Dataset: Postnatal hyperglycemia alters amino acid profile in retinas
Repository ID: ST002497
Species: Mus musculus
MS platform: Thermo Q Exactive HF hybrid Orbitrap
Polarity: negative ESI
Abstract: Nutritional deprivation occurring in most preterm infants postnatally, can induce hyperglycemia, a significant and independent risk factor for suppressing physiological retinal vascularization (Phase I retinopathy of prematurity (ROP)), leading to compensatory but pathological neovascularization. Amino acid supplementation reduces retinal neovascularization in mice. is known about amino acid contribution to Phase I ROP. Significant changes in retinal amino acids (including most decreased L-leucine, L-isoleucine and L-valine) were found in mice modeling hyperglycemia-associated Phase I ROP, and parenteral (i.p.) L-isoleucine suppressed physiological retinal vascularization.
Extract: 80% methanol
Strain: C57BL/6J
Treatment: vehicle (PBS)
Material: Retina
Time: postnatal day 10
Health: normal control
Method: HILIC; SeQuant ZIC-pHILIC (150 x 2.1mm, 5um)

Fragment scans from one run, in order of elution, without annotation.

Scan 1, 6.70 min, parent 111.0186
{"MZ": [69.8343, 73.7342, 93.4811, 111.0188],
 "rel": [2, 2, 2, 100]}

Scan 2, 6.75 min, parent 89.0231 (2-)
{"MZ": [58.8858, 61.4110, 68.0486, 71.0123, 71.3526, 89.0232, 100.5664, 109.3252],
 "rel": [3, 4, 3, 3, 4, 100, 4, 3]}

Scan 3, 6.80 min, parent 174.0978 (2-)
{"MZ": [63.9786, 75.0116, 98.0776, 100.5612, 155.9543, 156.0743, 174.0980, 178.3669, 183.3891],
 "rel": [3, 27, 3, 3, 2, 100, 87, 2, 3]}

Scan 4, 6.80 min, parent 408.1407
{"MZ": [72.0080, 82.0287, 110.0236, 111.0191, 120.0444, 147.0445, 152.0344, 153.0297, 164.0355, 164.0706, 200.0559, 243.0619, 408.1407],
 "rel": [2, 4, 9, 5, 4, 6, 4, 3, 9, 43, 15, 100, 3]}

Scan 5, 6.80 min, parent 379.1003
{"MZ": [65.0133, 92.0242, 135.0300, 243.0616],
 "rel": [4, 23, 100, 6]}

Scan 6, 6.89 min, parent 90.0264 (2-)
{"MZ": [60.9339, 69.8363, 90.0265, 101.4230, 102.8553, 103.4923],
 "rel": [5, 5, 100, 5, 5, 5]}

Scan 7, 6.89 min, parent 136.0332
{"MZ": [65.0131, 66.0165, 92.0242, 93.0211, 93.0274, 136.0343],
 "rel": [11, 14, 36, 23, 100, 98]}

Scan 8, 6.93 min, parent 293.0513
{"MZ": [65.0133, 92.0242, 135.0300, 293.0519],
 "rel": [3, 25, 100, 3]}

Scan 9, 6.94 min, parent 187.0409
{"MZ": [71.0126, 115.0196, 187.0410],
 "rel": [2, 37, 100]}

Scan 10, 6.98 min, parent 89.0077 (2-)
{"MZ": [50.6728, 56.6617, 59.8260, 63.9042, 71.0124, 72.9919, 87.0076],
 "rel": [21, 21, 19, 19, 100, 22, 75]}

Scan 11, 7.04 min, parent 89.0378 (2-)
{"MZ": [71.0123, 72.9921, 87.0077, 104.0152],
 "rel": [100, 18, 69, 18]}

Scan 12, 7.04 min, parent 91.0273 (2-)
{"MZ": [59.0126, 59.5851, 59.9660, 74.9895, 75.9610, 88.3313, 91.0274, 93.0001, 100.5660],
 "rel": [15, 2, 14, 100, 5, 3, 25, 50, 3]}

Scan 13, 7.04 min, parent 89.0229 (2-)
{"MZ": [71.0126, 72.9919, 87.0076, 89.0232],
 "rel": [5, 1, 3, 100]}

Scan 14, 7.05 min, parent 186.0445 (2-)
{"MZ": [71.0125, 74.4604, 86.9798, 114.0232, 121.0512, 136.1456, 157.1318, 186.0448],
 "rel": [1, 1, 1, 37, 1, 1, 1, 100]}

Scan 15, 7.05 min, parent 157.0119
{"MZ": [120.8687, 134.0222, 157.0121],
 "rel": [2, 84, 100]}

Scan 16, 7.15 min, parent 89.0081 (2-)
{"MZ": [55.2074, 56.5672, 59.0833, 71.0126, 85.3307, 87.0076],
 "rel": [24, 28, 22, 100, 23, 68]}

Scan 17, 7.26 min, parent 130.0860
{"MZ": [80.4647, 86.9329, 95.1392, 103.1417, 113.6256, 130.0862],
 "rel": [4, 3, 3, 3, 4, 100]}

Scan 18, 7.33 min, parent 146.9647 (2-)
{"MZ": [51.4051, 58.4562, 61.9871, 78.2936, 115.4440],
 "rel": [2, 2, 100, 2, 3]}

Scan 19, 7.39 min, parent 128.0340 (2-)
{"MZ": [58.7295, 64.0070, 128.0340, 133.8867, 143.6658, 147.6044],
 "rel": [4, 4, 100, 5, 4, 4]}

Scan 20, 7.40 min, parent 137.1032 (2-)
{"MZ": [58.7386, 60.3620, 78.0884, 95.4918, 97.7932, 108.7934, 115.4467, 137.1033],
 "rel": [5, 6, 6, 5, 5, 5, 5, 100]}

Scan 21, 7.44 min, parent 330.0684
{"MZ": [61.9871, 214.1217],
 "rel": [100, 8]}

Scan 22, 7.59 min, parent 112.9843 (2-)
{"MZ": [58.5372, 62.6784, 62.6998, 68.1517, 68.9945, 88.3871, 115.4390],
 "rel": [4, 6, 6, 4, 100, 5, 5]}

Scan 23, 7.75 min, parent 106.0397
{"MZ": [72.5387, 74.7795, 78.2954, 80.3220, 106.0401],
 "rel": [22, 20, 26, 19, 100]}

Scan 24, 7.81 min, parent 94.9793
{"MZ": [76.9688, 94.9794],
 "rel": [100, 29]}

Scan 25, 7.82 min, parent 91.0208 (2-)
{"MZ": [55.3783, 56.6183, 59.9660, 74.9895, 75.9610, 91.0210, 93.0002, 107.0226],
 "rel": [2, 2, 13, 100, 4, 9, 46, 3]}

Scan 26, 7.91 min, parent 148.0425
{"MZ": [54.4791, 55.5558, 69.8341, 96.7555, 146.2859],
 "rel": [84, 84, 96, 93, 100]}

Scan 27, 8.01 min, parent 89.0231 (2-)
{"MZ": [56.4787, 71.0127, 77.3255, 89.0232, 97.8889, 100.2230],
 "rel": [3, 6, 4, 100, 4, 4]}

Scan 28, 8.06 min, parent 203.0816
{"MZ": [72.0079, 74.0235, 87.0552, 116.0494, 142.0651, 159.0918, 173.0560, 186.0552, 203.0818],
 "rel": [19, 21, 2, 82, 19, 27, 3, 4, 100]}

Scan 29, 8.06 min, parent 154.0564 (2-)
{"MZ": [50.4657, 53.1408, 56.5944, 68.8290, 72.1810, 151.4153],
 "rel": [98, 90, 96, 100, 96, 99]}

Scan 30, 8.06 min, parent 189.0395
{"MZ": [68.9971, 71.0127, 73.0283, 99.0076, 113.9949, 129.0182, 174.0161, 189.0396],
 "rel": [3, 3, 2, 18, 2, 100, 22, 34]}

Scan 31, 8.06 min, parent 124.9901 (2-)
{"MZ": [79.9561, 94.9796, 106.9797, 122.9748, 124.9902],
 "rel": [86, 43, 12, 3, 100]}

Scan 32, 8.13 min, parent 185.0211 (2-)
{"MZ": [78.9578, 108.6166, 110.9841, 133.8863, 152.9950, 185.0211],
 "rel": [94, 2, 100, 2, 10, 66]}

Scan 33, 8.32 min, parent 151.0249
{"MZ": [66.0470, 108.0190, 126.0298, 134.0907, 151.0251],
 "rel": [1, 34, 2, 1, 100]}

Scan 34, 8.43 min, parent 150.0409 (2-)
{"MZ": [66.0084, 78.0082, 107.0349, 108.0190, 126.0298, 133.0144, 150.0410],
 "rel": [20, 2, 7, 8, 7, 100, 60]}

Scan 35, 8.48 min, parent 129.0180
{"MZ": [62.6774, 67.0175, 115.4567],
 "rel": [64, 100, 75]}

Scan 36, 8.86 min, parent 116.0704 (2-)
{"MZ": [54.9899, 55.3061, 85.9348, 116.0705, 133.0870],
 "rel": [8, 8, 8, 100, 9]}

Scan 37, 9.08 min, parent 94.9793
{"MZ": [76.9688, 94.9794],
 "rel": [100, 29]}

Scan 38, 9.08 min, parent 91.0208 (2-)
{"MZ": [55.7510, 59.9661, 71.3878, 74.9895, 75.9611, 79.1355, 85.3938, 91.0209, 93.0001, 100.1126],
 "rel": [2, 13, 2, 100, 5, 2, 2, 12, 46, 3]}

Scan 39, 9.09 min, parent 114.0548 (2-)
{"MZ": [52.7196, 52.8703, 94.9045, 114.0548],
 "rel": [5, 5, 5, 100]}

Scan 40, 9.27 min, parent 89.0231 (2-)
{"MZ": [57.2380, 79.2752, 89.0232],
 "rel": [6, 7, 100]}

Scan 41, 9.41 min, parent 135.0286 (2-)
{"MZ": [51.7041, 59.0126, 63.7746, 65.1061, 71.0126, 72.9917, 75.0075, 103.2732, 115.2884, 117.0182, 118.6201, 135.0288],
 "rel": [3, 10, 3, 3, 3, 13, 100, 3, 3, 7, 3, 46]}

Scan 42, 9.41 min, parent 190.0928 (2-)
{"MZ": [54.4645, 57.8325, 61.0257, 75.0115, 77.0271, 79.7624, 89.5937, 98.0847, 99.0535, 100.5636, 115.4433, 127.0759, 157.1334, 172.0691, 173.7463, 190.0930],
 "rel": [2, 3, 2, 17, 3, 2, 3, 2, 15, 3, 3, 27, 3, 56, 3, 100]}

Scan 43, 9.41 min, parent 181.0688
{"MZ": [72.0079, 73.0114, 92.9531, 93.0337, 94.0368, 119.0490, 120.0524, 138.1272, 164.0423, 181.0694],
 "rel": [12, 3, 3, 6, 11, 3, 24, 2, 53, 100]}

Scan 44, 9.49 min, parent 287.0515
{"MZ": [111.0188, 213.7205, 213.7462],
 "rel": [100, 3, 10]}

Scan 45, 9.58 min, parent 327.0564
{"MZ": [72.9919, 75.0074, 135.0288, 155.1821, 213.0919, 317.3732],
 "rel": [3, 16, 100, 2, 26, 3]}

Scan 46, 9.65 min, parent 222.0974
{"MZ": [57.0332, 59.9839, 60.9918, 73.0281, 101.0232, 159.1988, 215.2397, 215.2654],
 "rel": [8, 9, 100, 42, 96, 7, 22, 27]}

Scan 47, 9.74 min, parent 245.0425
{"MZ": [78.9578, 96.9684, 152.9949, 171.0053, 226.2771, 245.0429],
 "rel": [85, 6, 57, 20, 2, 100]}

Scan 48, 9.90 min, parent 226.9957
{"MZ": [53.9194, 57.0334, 59.0126, 60.9647, 62.9719, 71.0125, 83.0125, 85.0283, 99.0075, 111.0075, 112.9867, 129.0179, 142.9980, 173.0083, 191.0188, 226.9965],
 "rel": [6, 15, 9, 6, 6, 30, 12, 30, 100, 74, 83, 50, 13, 93, 23, 28]}

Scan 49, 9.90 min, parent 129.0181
{"MZ": [63.1507, 65.7912, 86.7036, 100.5681, 109.6620, 125.3125],
 "rel": [96, 87, 97, 100, 85, 74]}

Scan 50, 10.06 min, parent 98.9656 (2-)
{"MZ": [60.5640, 60.9916, 71.0126, 88.3845, 100.5618],
 "rel": [38, 48, 100, 43, 47]}

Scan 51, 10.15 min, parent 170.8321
{"MZ": [157.0601, 170.8323],
 "rel": [2, 100]}
